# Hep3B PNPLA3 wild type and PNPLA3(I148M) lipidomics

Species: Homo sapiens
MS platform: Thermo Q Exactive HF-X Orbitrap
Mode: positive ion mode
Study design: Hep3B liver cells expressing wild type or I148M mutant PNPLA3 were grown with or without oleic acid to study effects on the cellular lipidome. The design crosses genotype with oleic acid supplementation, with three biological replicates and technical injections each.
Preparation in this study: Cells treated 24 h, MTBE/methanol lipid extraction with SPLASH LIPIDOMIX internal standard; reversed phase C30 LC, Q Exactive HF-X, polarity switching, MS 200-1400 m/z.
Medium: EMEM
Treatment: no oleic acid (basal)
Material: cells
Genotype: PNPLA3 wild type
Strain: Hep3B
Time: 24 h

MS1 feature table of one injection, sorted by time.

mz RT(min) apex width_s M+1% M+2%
845.9314 21.04 2.3e6 4 - -
570.4573 21.04 1.9e6 20 - -
1645.5224 21.04 1.5e6 4 100 76
1537.3889 21.04 1.4e6 9 - -
760.5829 21.04 1.2e6 16 - -
438.3784 21.04 1.1e6 17 - -
540.4471 21.04 9.3e5 18 - -
1539.3961 21.04 8.2e5 4 - -
512.3004 21.04 8.1e5 12 - -
952.8327 21.05 5.6e6 4 72 -
859.7150 21.05 4.7e6 5 68 -
537.4874 21.05 2.8e6 5 34 -
1032.8935 21.05 2.6e6 5 96 -
729.6583 21.05 2.4e6 18 56 -
630.6183 21.05 2.0e6 5 - -
1036.8902 21.05 1.7e6 4 - -
914.8900 21.05 1.4e6 4 - -
707.6050 21.05 1.3e6 9 56 -
934.7916 21.05 1.2e6 3 - -
1027.9120 21.05 1.0e6 7 - -
723.5113 21.05 6.1e5 4 - -
1008.8851 21.07 5.0e6 9 28 -
968.8650 21.07 3.4e6 9 81 -
725.6872 21.07 1.5e6 21 - -
556.4419 21.07 7.6e5 15 - -
985.8193 21.08 4.4e6 5 58 29
723.6014 21.08 4.1e6 20 - -
746.6582 21.08 3.0e6 21 - -
271.1513 21.08 1.2e6 4 - -
496.4203 21.08 9.3e5 7 - -
217.1044 21.08 9.0e5 16 - -
742.6491 21.09 4.1e6 5 56 -
959.8031 21.09 4.0e6 5 66 -
716.6326 21.09 3.2e6 11 42 -
975.7757 21.09 1.6e6 4 - -
994.8789 21.09 1.2e6 4 - -
986.8728 21.11 7.4e6 5 63 -
951.7766 21.11 6.0e6 5 60 32
1869.6702 21.11 1.6e6 4 - -
972.8955 21.13 2.6e6 4 - -
1842.6496 21.13 1.6e6 3 - -
971.8787 21.13 1.5e6 4 - -
232.7076 21.13 1.2e6 4 - -
232.9586 21.13 1.1e6 4 - -
970.8728 21.13 1.1e6 10 - -
925.7623 21.14 5.9e6 6 62 -
946.8753 21.14 3.8e6 5 - -
945.8637 21.14 3.6e6 4 - -
1822.6081 21.14 2.4e6 3 170 -
226.4545 21.14 1.9e6 4 - -
384.3255 21.14 1.7e6 3 - -
232.7142 21.14 1.3e6 4 - -
1796.5863 21.16 7.0e6 3 134 89
214.3422 21.16 4.6e6 10 - -
226.2102 21.16 2.5e6 6 - -
912.8420 21.17 3.3e6 5 - -
896.9285 21.17 3.0e6 6 - -
226.2035 21.17 2.8e6 4 - -
897.9190 21.17 2.2e6 6 - -
512.4163 21.17 1.0e6 5 - -
1770.5790 21.18 4.4e6 4 142 86
526.4311 21.20 1.7e6 34 - -
1744.5508 21.21 7.4e6 4 103 74
934.8428 21.21 7.3e6 5 55 -
899.7448 21.21 5.2e6 6 64 -
219.9568 21.21 1.9e6 5 - -
614.4832 21.21 1.7e6 43 - -
886.4849 21.23 6.8e6 6 - -
219.6998 21.23 4.1e6 5 - -
872.2387 21.23 4.0e6 4 - -
887.5006 21.23 4.0e6 4 - -
219.7064 21.23 3.4e6 7 - -
219.9508 21.23 2.5e6 5 - -
482.4051 21.23 1.5e6 251 - -
658.5955 21.24 1.9e6 51 - -
658.5093 21.24 1.5e6 44 - -
1719.5445 21.26 7.0e6 4 64 -
845.5641 21.26 5.0e6 5 - -
860.1291 21.26 4.7e6 6 - -
1476.3754 21.26 3.5e6 4 - -
846.5558 21.26 2.9e6 5 - -
861.1463 21.26 2.7e6 5 - -
1692.5216 21.27 6.0e6 4 105 54
213.1961 21.27 2.9e6 5 - -
213.2023 21.27 2.8e6 4 - -
213.4470 21.27 1.8e6 5 - -
213.4528 21.27 1.8e6 4 - -
1727.6036 21.29 1.7e6 4 158 -
964.9126 21.29 1.4e6 14 - -
873.7307 21.30 6.2e6 7 74 25
1315.2030 21.30 4.0e6 6 129 -
1455.3130 21.30 2.0e6 4 - -
1527.4028 21.30 1.6e6 4 105 -
935.8023 21.30 1.4e6 9 61 -
1237.1554 21.32 4.7e6 5 114 47
1449.3543 21.32 3.6e6 4 106 56
1859.7248 21.32 2.9e6 5 180 104
257.2261 21.32 2.0e6 4 - -
556.4419 21.32 1.1e6 26 - -
713.6553 21.32 1.0e6 222 - -
